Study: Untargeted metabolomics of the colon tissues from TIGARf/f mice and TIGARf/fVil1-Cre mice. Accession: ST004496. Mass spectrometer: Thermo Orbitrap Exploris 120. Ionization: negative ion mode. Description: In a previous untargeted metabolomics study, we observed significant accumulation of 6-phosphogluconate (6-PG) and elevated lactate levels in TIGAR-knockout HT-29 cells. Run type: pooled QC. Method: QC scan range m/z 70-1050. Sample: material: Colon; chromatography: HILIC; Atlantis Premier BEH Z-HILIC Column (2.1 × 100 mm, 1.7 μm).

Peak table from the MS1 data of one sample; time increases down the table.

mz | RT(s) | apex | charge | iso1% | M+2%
767.0840 | 395 | 3.4e4 | - | - | -
363.9909 | 395 | 3.1e4 | - | - | -
692.0452 | 395 | 3.1e4 | - | - | -
897.0174 | 395 | 3.0e4 | - | - | -
737.0994 | 395 | 3.0e4 | - | - | -
191.0197 | 395 | 1.8e5 | - | - | -
333.0285 | 395 | 1.8e5 | 2 | 35 | -
762.0671 | 395 | 1.5e5 | 1 | 32 | 14
671.0848 | 395 | 1.4e5 | 1 | 53 | 44
693.0662 | 395 | 1.3e5 | 1 | 34 | 34
306.0663 | 395 | 1.2e5 | 2 | 37 | -
649.0994 | 395 | 1.1e5 | 1 | 37 | 36
666.0988 | 395 | 1.0e5 | 2 | 56 | -
711.0281 | 395 | 1.0e5 | 1 | 22 | 58
111.0088 | 395 | 8.9e4 | - | - | -
70.3479 | 395 | 7.4e4 | - | - | -
316.0595 | 395 | 6.0e4 | - | - | -
865.0572 | 395 | 5.7e4 | 1 | 45 | -
844.0691 | 395 | 5.2e4 | 1 | 36 | -
857.0694 | 395 | 5.1e4 | - | - | -
677.5909 | 395 | 4.3e4 | - | - | -
75.2328 | 395 | 4.0e4 | - | - | -
771.0473 | 395 | 3.5e4 | - | - | -
753.0774 | 395 | 3.0e4 | - | - | -
663.0863 | 395 | 3.0e4 | - | - | -
210.9723 | 395 | 2.8e4 | - | - | -
643.0893 | 395 | 2.4e4 | - | - | -
138.9875 | 395 | 2.3e4 | - | - | -
269.2485 | 395 | 2.3e4 | - | - | -
108.0316 | 395 | 2.2e4 | - | - | -
110.0360 | 395 | 2.2e4 | - | - | -
93.0206 | 396 | 2.1e5 | - | - | -
841.0963 | 396 | 1.5e5 | - | - | -
119.0170 | 396 | 9.7e4 | - | - | -
699.0721 | 396 | 7.4e4 | 1 | 32 | -
296.0634 | 396 | 6.6e4 | - | - | -
683.0674 | 396 | 6.2e4 | 2 | 63 | -
288.9496 | 396 | 5.2e4 | - | - | -
143.0462 | 396 | 4.2e4 | - | - | -
326.0426 | 396 | 4.1e4 | - | - | -
719.5801 | 396 | 4.0e4 | - | - | -
270.9391 | 396 | 3.9e4 | - | - | -
662.0853 | 396 | 3.7e4 | - | - | -
811.0476 | 396 | 3.5e4 | - | - | -
789.0666 | 396 | 3.0e4 | - | - | -
125.0432 | 396 | 2.8e4 | - | - | -
124.0073 | 396 | 2.4e4 | - | - | -
817.0520 | 396 | 2.3e4 | - | - | -
203.0819 | 396 | 5.0e4 | - | - | -
923.0987 | 396 | 4.3e4 | - | - | -
735.0493 | 396 | 3.6e4 | - | - | -
843.0968 | 396 | 3.2e4 | - | - | -
202.0740 | 396 | 3.0e4 | - | - | -
313.9309 | 396 | 2.9e4 | - | - | -
113.0357 | 396 | 2.7e4 | - | - | -
774.0230 | 396 | 2.6e4 | - | - | -
198.9543 | 396 | 2.5e4 | - | - | -
926.0719 | 396 | 2.3e4 | - | - | -
101.9809 | 397 | 4.2e4 | - | - | -
314.9300 | 397 | 3.0e4 | - | - | -
715.0397 | 397 | 2.8e4 | - | - | -
209.0455 | 397 | 4.5e4 | - | - | -
485.9614 | 397 | 2.3e4 | - | - | -
296.9993 | 398 | 1.4e5 | - | - | -
381.9764 | 398 | 3.4e4 | - | - | -
318.9811 | 398 | 3.0e4 | - | - | -
127.0149 | 398 | 2.3e4 | - | - | -
482.9867 | 398 | 5.7e4 | - | - | -
379.0018 | 399 | 5.6e4 | - | - | -
400.9839 | 399 | 7.7e4 | - | - | -
717.0047 | 399 | 2.4e4 | - | - | -
93.0206 | 400 | 2.0e5 | - | - | -
442.0165 | 400 | 4.0e4 | - | - | -
593.9994 | 400 | 2.7e4 | - | - | -
234.9749 | 400 | 2.3e4 | - | - | -
88.0403 | 400 | 2.1e5 | - | - | -
564.9902 | 400 | 6.3e4 | - | - | -
646.9927 | 401 | 4.3e4 | - | - | -
526.9880 | 401 | 3.2e4 | - | - | -
728.9964 | 402 | 3.0e4 | - | - | -
814.9834 | 402 | 2.5e4 | - | - | -
482.9610 | 403 | 1.9e5 | 1 | 17 | -
91.0301 | 403 | 3.1e4 | - | - | -
564.9521 | 404 | 4.8e4 | - | - | -
726.9753 | 404 | 4.3e4 | - | - | -
630.9072 | 404 | 2.8e4 | - | - | -
608.9141 | 404 | 2.4e4 | - | - | -
579.0269 | 404 | 1.7e5 | 1 | 23 | -
402.9948 | 404 | 8.9e4 | - | - | -
504.9433 | 404 | 7.8e4 | - | - | -
622.9908 | 404 | 7.4e4 | 1 | 24 | -
601.0090 | 404 | 6.4e4 | - | - | -
526.9265 | 404 | 4.7e4 | - | - | -
644.9720 | 404 | 4.0e4 | - | - | -
485.0028 | 404 | 3.6e4 | - | - | -
808.9785 | 404 | 2.4e4 | - | - | -
171.9105 | 405 | 2.6e4 | - | - | -
173.9573 | 405 | 2.5e4 | - | - | -
740.0026 | 405 | 2.3e4 | - | - | -
633.0351 | 405 | 1.0e5 | - | - | -
